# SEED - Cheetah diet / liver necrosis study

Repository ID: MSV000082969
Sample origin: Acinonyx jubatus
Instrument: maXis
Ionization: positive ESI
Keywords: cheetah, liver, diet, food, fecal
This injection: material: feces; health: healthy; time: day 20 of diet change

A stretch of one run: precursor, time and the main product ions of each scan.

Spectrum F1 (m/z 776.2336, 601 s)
| # | mz | Abundance |
| ----- | ----- | ----- |
| 1 | 223.0633 | 301 |
| 2 | 225.0432 | 99 |
| 3 | 266.9979 | 85 |
| 4 | 281.0512 | 167 |
| 5 | 285.0107 | 160 |
| 6 | 297.0831 | 91 |
| 7 | 299.0618 | 412 |
| 8 | 300.0652 | 82 |
| 9 | 341.0191 | 160 |
| 10 | 355.0701 | 999 |
| 11 | 356.0712 | 352 |
| 12 | 357.0677 | 168 |
| 13 | 359.0295 | 373 |
| 14 | 371.1024 | 345 |
| 15 | 372.1015 | 109 |
| 16 | 429.0883 | 261 |
| 17 | 430.0880 | 109 |
| 18 | 445.1218 | 116 |

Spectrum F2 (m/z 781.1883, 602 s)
| # | mz | Abundance |
| ----- | ----- | ----- |
| 1 | 223.0646 | 73 |
| 2 | 225.0564 | 42 |
| 3 | 285.0133 | 56 |
| 4 | 299.0636 | 70 |
| 5 | 300.0618 | 70 |
| 6 | 301.0605 | 59 |
| 7 | 355.0732 | 145 |
| 8 | 356.0731 | 139 |
| 9 | 357.0675 | 158 |
| 10 | 358.0676 | 45 |
| 11 | 359.0287 | 68 |
| 12 | 360.0281 | 49 |
| 13 | 361.0296 | 44 |
| 14 | 371.1009 | 51 |
| 15 | 372.1024 | 53 |
| 16 | 430.0919 | 46 |
| 17 | 431.0857 | 46 |
| 18 | 781.1874 | 999 |

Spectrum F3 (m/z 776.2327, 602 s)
| # | mz | Abundance |
| ----- | ----- | ----- |
| 1 | 223.0639 | 218 |
| 2 | 224.0658 | 101 |
| 3 | 225.0461 | 123 |
| 4 | 281.0504 | 137 |
| 5 | 285.0120 | 155 |
| 6 | 297.0830 | 103 |
| 7 | 299.0627 | 395 |
| 8 | 300.0610 | 96 |
| 9 | 341.0219 | 196 |
| 10 | 355.0704 | 999 |
| 11 | 356.0714 | 383 |
| 12 | 357.0686 | 140 |
| 13 | 359.0302 | 266 |
| 14 | 360.0287 | 187 |
| 15 | 361.0266 | 98 |
| 16 | 371.1012 | 297 |
| 17 | 372.1013 | 153 |
| 18 | 429.0896 | 307 |

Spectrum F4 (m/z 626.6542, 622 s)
| # | mz | Abundance |
| ----- | ----- | ----- |
| 1 | 190.9027 | 78 |
| 2 | 223.0637 | 40 |
| 3 | 287.9529 | 33 |
| 4 | 352.9632 | 31 |
| 5 | 355.0714 | 62 |
| 6 | 356.0788 | 31 |
| 7 | 394.9659 | 32 |
| 8 | 395.9648 | 39 |
| 9 | 413.9839 | 31 |
| 10 | 541.0091 | 140 |
| 11 | 542.0081 | 66 |
| 12 | 559.0225 | 33 |
| 13 | 560.0241 | 38 |
| 14 | 622.0248 | 56 |
| 15 | 623.0317 | 999 |
| 16 | 623.9580 | 33 |
| 17 | 624.0347 | 924 |
| 18 | 625.0261 | 42 |

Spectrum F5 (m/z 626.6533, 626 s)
| # | mz | Abundance |
| ----- | ----- | ----- |
| 1 | 225.0466 | 51 |
| 2 | 291.9422 | 45 |
| 3 | 299.0637 | 31 |
| 4 | 331.9542 | 57 |
| 5 | 350.9638 | 34 |
| 6 | 455.9818 | 44 |
| 7 | 475.9885 | 49 |
| 8 | 476.9836 | 31 |
| 9 | 477.9947 | 48 |
| 10 | 540.0037 | 46 |
| 11 | 541.0095 | 120 |
| 12 | 542.0130 | 67 |
| 13 | 559.0196 | 92 |
| 14 | 560.0270 | 62 |
| 15 | 622.0331 | 73 |
| 16 | 623.0317 | 999 |
| 17 | 624.0332 | 803 |
| 18 | 625.0383 | 60 |

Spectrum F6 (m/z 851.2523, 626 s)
| # | mz | Abundance |
| ----- | ----- | ----- |
| 1 | 223.0654 | 190 |
| 2 | 281.0518 | 203 |
| 3 | 285.0107 | 116 |
| 4 | 297.0838 | 87 |
| 5 | 299.0624 | 334 |
| 6 | 300.0656 | 104 |
| 7 | 341.0198 | 114 |
| 8 | 355.0708 | 999 |
| 9 | 356.0709 | 324 |
| 10 | 357.0680 | 271 |
| 11 | 359.0290 | 318 |
| 12 | 371.1000 | 439 |
| 13 | 372.1016 | 129 |
| 14 | 373.0991 | 151 |
| 15 | 429.0909 | 315 |
| 16 | 430.0898 | 133 |
| 17 | 431.0887 | 73 |
| 18 | 445.1190 | 120 |

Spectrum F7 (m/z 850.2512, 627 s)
| # | mz | Abundance |
| ----- | ----- | ----- |
| 1 | 223.0642 | 199 |
| 2 | 281.0519 | 145 |
| 3 | 285.0096 | 184 |
| 4 | 297.0824 | 79 |
| 5 | 299.0631 | 265 |
| 6 | 300.0634 | 80 |
| 7 | 341.0196 | 124 |
| 8 | 355.0708 | 999 |
| 9 | 356.0714 | 334 |
| 10 | 357.0678 | 173 |
| 11 | 359.0287 | 251 |
| 12 | 360.0305 | 108 |
| 13 | 371.1020 | 407 |
| 14 | 372.1014 | 118 |
| 15 | 373.0977 | 78 |
| 16 | 429.0894 | 212 |
| 17 | 430.0885 | 92 |
| 18 | 445.1214 | 115 |

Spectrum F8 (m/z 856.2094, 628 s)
| # | mz | Abundance |
| ----- | ----- | ----- |
| 1 | 223.0636 | 100 |
| 2 | 224.0655 | 86 |
| 3 | 299.0684 | 99 |
| 4 | 300.0632 | 87 |
| 5 | 301.0602 | 101 |
| 6 | 355.0709 | 248 |
| 7 | 356.0713 | 261 |
| 8 | 357.0674 | 368 |
| 9 | 358.0677 | 130 |
| 10 | 359.0317 | 100 |
| 11 | 360.0288 | 120 |
| 12 | 361.0261 | 120 |
| 13 | 372.0998 | 117 |
| 14 | 373.0977 | 161 |
| 15 | 374.0985 | 89 |
| 16 | 429.0841 | 86 |
| 17 | 431.0879 | 124 |
| 18 | 856.2086 | 999 |

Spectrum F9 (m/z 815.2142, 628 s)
| # | mz | Abundance |
| ----- | ----- | ----- |
| 1 | 147.0668 | 108 |
| 2 | 149.0463 | 170 |
| 3 | 167.0563 | 125 |
| 4 | 221.0851 | 197 |
| 5 | 225.0458 | 176 |
| 6 | 239.0960 | 360 |
| 7 | 281.0500 | 180 |
| 8 | 282.0538 | 104 |
| 9 | 285.0092 | 256 |
| 10 | 299.0628 | 532 |
| 11 | 300.0648 | 138 |
| 12 | 355.0703 | 999 |
| 13 | 356.0673 | 198 |
| 14 | 357.0680 | 218 |
| 15 | 359.0311 | 252 |
| 16 | 360.0331 | 114 |
| 17 | 400.9855 | 135 |
| 18 | 415.0377 | 233 |

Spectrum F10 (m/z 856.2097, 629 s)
| # | mz | Abundance |
| ----- | ----- | ----- |
| 1 | 223.0622 | 91 |
| 2 | 283.0470 | 85 |
| 3 | 285.0102 | 114 |
| 4 | 299.0646 | 170 |
| 5 | 300.0659 | 142 |
| 6 | 301.0583 | 79 |
| 7 | 355.0699 | 350 |
| 8 | 356.0703 | 332 |
| 9 | 357.0695 | 358 |
| 10 | 358.0666 | 201 |
| 11 | 360.0309 | 138 |
| 12 | 361.0262 | 118 |
| 13 | 371.1009 | 100 |
| 14 | 372.1019 | 132 |
| 15 | 373.0963 | 124 |
| 16 | 430.0874 | 85 |
| 17 | 431.0829 | 118 |
| 18 | 856.2079 | 999 |

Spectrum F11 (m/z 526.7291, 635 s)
| # | mz | Abundance |
| ----- | ----- | ----- |
| 1 | 190.9019 | 161 |
| 2 | 238.2554 | 97 |
| 3 | 250.2534 | 999 |
| 4 | 251.2552 | 95 |
| 5 | 264.2712 | 152 |
| 6 | 268.2615 | 67 |
| 7 | 270.2430 | 47 |
| 8 | 357.1469 | 38 |
| 9 | 506.4881 | 43 |
| 10 | 523.6050 | 95 |
| 11 | 524.6031 | 58 |

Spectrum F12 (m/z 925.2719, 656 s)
| # | mz | Abundance |
| ----- | ----- | ----- |
| 1 | 223.0640 | 189 |
| 2 | 281.0523 | 131 |
| 3 | 285.0127 | 125 |
| 4 | 299.0621 | 303 |
| 5 | 341.0195 | 117 |
| 6 | 355.0716 | 999 |
| 7 | 356.0709 | 323 |
| 8 | 357.0684 | 230 |
| 9 | 359.0298 | 261 |
| 10 | 360.0301 | 106 |
| 11 | 371.1019 | 473 |
| 12 | 372.1026 | 145 |
| 13 | 373.0977 | 98 |
| 14 | 429.0896 | 419 |
| 15 | 430.0883 | 135 |
| 16 | 431.0869 | 95 |
| 17 | 445.1209 | 145 |
| 18 | 922.0123 | 128 |
